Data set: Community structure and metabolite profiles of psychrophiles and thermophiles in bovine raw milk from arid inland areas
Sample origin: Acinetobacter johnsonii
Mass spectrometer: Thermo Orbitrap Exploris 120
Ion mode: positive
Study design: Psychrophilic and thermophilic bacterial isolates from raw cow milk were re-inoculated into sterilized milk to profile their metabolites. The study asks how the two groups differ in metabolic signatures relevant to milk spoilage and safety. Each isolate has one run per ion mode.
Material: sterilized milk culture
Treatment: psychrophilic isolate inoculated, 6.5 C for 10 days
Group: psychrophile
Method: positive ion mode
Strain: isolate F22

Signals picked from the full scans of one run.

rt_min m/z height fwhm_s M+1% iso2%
6.12 547.3409 5.8e4 3 - -
6.12 817.7059 4.3e4 3 - -
6.13 442.4266 2.2e5 3 34 -
6.13 602.3924 1.1e5 2 - -
6.13 399.8504 9.4e4 12 - -
6.13 363.1971 4.8e4 4 - -
6.13 482.3253 3.9e4 3 - -
6.13 318.0994 1.8e5 2 - -
6.13 337.1060 1.5e5 3 - -
6.13 487.2990 1.3e5 25 - -
6.13 624.3748 1.1e5 3 - -
6.13 909.5447 8.8e4 14 - -
6.13 446.4215 7.0e4 2 - -
6.13 579.5279 5.4e4 3 - -
6.13 408.3106 4.9e4 2 - -
6.13 509.2802 1.1e5 20 - -
6.13 285.2992 5.2e4 4 - -
6.13 441.2104 4.8e4 3 - -
6.13 274.0932 4.3e4 3 - -
6.13 184.0021 4.2e4 3 - -
6.14 533.3608 8.5e4 13 - -
6.14 316.2257 7.6e4 2 - -
6.14 402.3953 2.7e5 2 41 -
6.14 454.4272 2.3e5 3 33 -
6.14 257.1004 5.2e4 4 - -
6.14 189.0810 5.0e4 2 - -
6.14 915.7078 4.6e4 3 - -
6.15 708.3973 1.8e5 14 - -
6.15 331.1814 1.5e5 3 - -
6.15 283.2640 8.4e4 18 - -
6.15 556.4438 7.8e4 18 - -
6.15 808.5816 7.6e4 9 - -
6.15 429.3735 5.9e4 5 - -
6.15 201.1643 5.9e4 6 - -
6.15 283.2278 5.9e4 4 - -
6.15 280.0975 5.8e4 22 - -
6.15 852.5542 5.6e4 3 - -
6.15 302.2698 3.0e5 3 22 -
6.15 111.1171 1.9e5 3 - -
6.15 199.1699 1.8e5 3 - -
6.15 277.1803 1.1e5 4 - -
6.15 343.7882 7.1e4 6 - -
6.15 129.0662 6.4e4 11 - -
6.15 112.5199 6.2e4 4 - -
6.15 719.5411 5.4e4 4 - -
6.16 312.3633 2.2e5 3 23 -
6.16 301.0763 8.6e4 23 - -
6.16 325.2173 8.5e4 2 - -
6.16 223.1699 6.9e4 5 - -
6.16 791.6341 4.5e4 1 - -
6.16 804.5529 7.3e4 20 - -
6.16 835.6683 7.2e4 25 - -
6.16 248.1707 6.5e4 4 - -
6.16 877.4836 6.3e4 3 - -
6.16 235.1700 6.2e4 6 - -
6.16 705.5264 6.0e4 5 - -
6.16 323.2215 5.4e4 3 - -
6.16 271.2278 5.3e4 3 - -
6.17 509.2372 1.7e5 3 29 -
6.17 504.2817 1.5e5 3 37 -
6.17 445.3415 8.0e4 3 - -
6.17 475.3470 7.9e4 11 - -
6.17 407.3331 7.8e4 19 - -
6.17 340.2856 5.9e4 5 - -
6.17 473.3458 5.6e4 4 - -
6.17 427.2116 5.3e4 4 - -
6.17 532.3571 2.2e5 34 - -
6.17 320.2571 1.3e5 2 - -
6.17 727.4655 7.1e4 3 - -
6.17 401.3464 6.6e4 5 - -
6.17 789.6758 6.3e4 12 - -
6.17 128.0709 5.7e4 3 - -
6.17 594.1602 5.1e4 8 - -
6.17 268.2645 4.8e4 3 - -
6.17 620.4933 3.5e4 3 - -
6.18 703.5766 2.5e5 46 - -
6.18 429.3193 7.7e4 5 - -
6.18 331.3047 7.2e4 4 - -
6.18 424.3640 6.5e4 3 - -
6.18 709.4011 6.5e4 9 - -
6.18 338.3928 6.5e4 2 - -
6.18 130.5219 5.5e4 1 - -
6.18 468.3904 5.5e4 8 - -
6.18 532.3142 4.8e4 2 - -
6.18 129.1025 4.0e4 3 - -
6.18 350.3427 2.3e5 4 - -
6.18 860.4699 1.6e5 2 51 -
6.18 838.4878 1.1e5 2 73 -
6.18 299.0628 1.0e5 4 - -
6.18 298.3117 8.6e4 13 - -
6.18 772.5862 7.7e4 14 - -
6.18 730.4702 6.3e4 10 - -
6.18 920.7407 6.1e4 10 - -
6.18 763.6048 4.9e4 5 - -
6.18 102.0916 3.8e4 2 - -
6.19 297.0835 3.6e5 3 21 -
6.19 281.2483 8.5e4 7 - -
6.19 224.0636 7.4e4 2 - -
6.19 417.2417 5.7e4 16 - -
6.19 758.2236 5.4e4 5 - -
6.19 326.3790 3.2e5 3 - -
6.19 368.3537 1.8e5 4 - -
6.19 712.4927 8.4e4 10 - -
6.19 745.5028 6.7e4 2 - -
6.20 277.2169 3.4e5 3 19 -
6.20 385.8362 1.5e5 4 - -
6.20 311.2227 9.6e4 4 - -
6.20 255.2327 4.5e4 3 - -
6.20 812.6168 7.1e4 12 - -
6.20 237.1856 6.3e4 10 - -
6.20 351.3468 6.1e4 3 - -
6.20 410.3883 5.5e4 2 - -
6.20 890.6955 5.4e4 5 - -
6.20 383.2050 5.3e4 9 - -
6.20 221.9946 4.9e4 2 - -
6.21 293.2121 1.4e5 4 - -
6.21 614.1824 7.7e4 5 - -
6.21 329.0064 6.4e4 3 - -
6.21 144.0659 6.4e4 4 - -
6.21 666.5078 6.0e4 2 - -
6.21 524.4320 5.5e4 1 - -
6.21 125.0843 5.5e4 5 - -
6.21 788.6732 1.6e5 56 - -
6.21 270.2439 7.6e4 6 - -
6.21 186.1858 7.2e4 4 - -
6.21 602.5243 5.6e4 2 - -
6.21 429.3730 5.4e4 2 - -
6.21 304.3003 4.6e4 1 - -
6.22 242.1007 1.0e5 1 - -
6.22 334.2757 9.9e4 3 - -
6.22 102.1280 9.1e4 14 - -
6.22 504.3251 8.2e4 14 - -
6.22 235.1700 7.7e4 3 - -
6.22 310.3113 5.2e4 3 - -
6.22 100.2851 4.1e4 7 - -
6.22 706.4975 1.1e5 4 - -
6.22 647.4596 7.7e4 4 - -
6.22 211.1699 6.8e4 5 - -
6.22 205.1594 5.7e4 1 - -
6.22 700.6465 5.4e4 6 - -
6.22 478.2955 5.4e4 2 - -
6.22 296.2954 5.1e4 2 - -
6.23 398.3418 3.6e5 38 - -
6.23 414.3963 2.6e5 2 32 -
6.23 380.3528 1.8e5 3 36 -
6.23 298.3479 1.8e5 4 - -
6.23 309.3278 1.0e5 3 - -
6.23 383.3679 1.0e5 23 - -
6.23 595.2747 9.4e4 3 - -
6.23 363.1974 7.4e4 2 - -
6.23 354.3385 6.6e4 3 - -
6.23 590.3186 5.8e4 3 - -
6.23 706.6333 5.6e4 6 - -
6.23 355.2476 5.1e4 3 - -
6.23 529.4633 1.5e5 6 - -
6.23 387.3317 9.9e4 3 - -
6.23 254.2487 9.4e4 11 - -
6.23 766.5614 9.1e4 3 - -
6.23 345.1313 8.3e4 3 - -
6.23 231.1247 7.4e4 7 - -
6.23 289.2938 7.3e4 8 - -
6.23 316.2254 6.7e4 4 - -
6.23 705.5259 5.5e4 2 - -
6.23 769.5599 5.4e4 7 - -
6.24 424.3779 1.2e5 2 - -
6.24 392.8440 8.8e4 15 - -
6.24 337.2753 7.7e4 15 - -
6.24 198.1858 7.2e4 5 - -
6.24 815.6408 6.9e4 13 - -
6.24 437.1953 3.3e5 3 - -
6.24 385.3340 2.1e5 33 - -
6.24 251.1500 1.4e5 2 - -
6.24 457.2063 8.8e4 4 - -
6.24 553.5117 8.5e4 2 - -
6.24 734.5707 8.3e4 17 - -
6.24 113.0600 6.8e4 2 - -
6.24 392.2561 6.7e4 2 - -
6.24 526.4112 6.5e4 2 - -
6.24 438.3802 6.4e4 7 - -
6.24 305.2103 6.3e4 6 - -
6.24 222.1130 6.2e4 2 - -
6.24 202.1808 5.4e4 7 - -
6.24 815.6991 3.3e5 48 - -
6.24 293.1367 1.8e5 3 - -
6.24 318.2416 1.1e5 7 - -
6.24 712.4928 9.0e4 5 - -
6.25 325.2384 2.6e5 3 - -
6.25 296.2590 1.2e5 8 - -
6.25 859.5347 8.3e4 21 - -
6.25 709.4795 7.3e4 4 - -
6.25 283.2276 6.4e4 2 - -
6.25 389.2343 5.7e4 7 - -
6.25 184.0741 5.1e4 3 - -
6.25 347.2198 3.6e5 2 - -
6.25 127.1120 2.0e5 3 - -
6.25 307.2279 1.9e5 3 - -
6.25 392.3421 1.8e5 7 - -
6.25 387.2726 9.5e4 3 - -
6.25 590.5241 5.2e4 4 - -
6.26 111.1171 1.6e5 3 - -
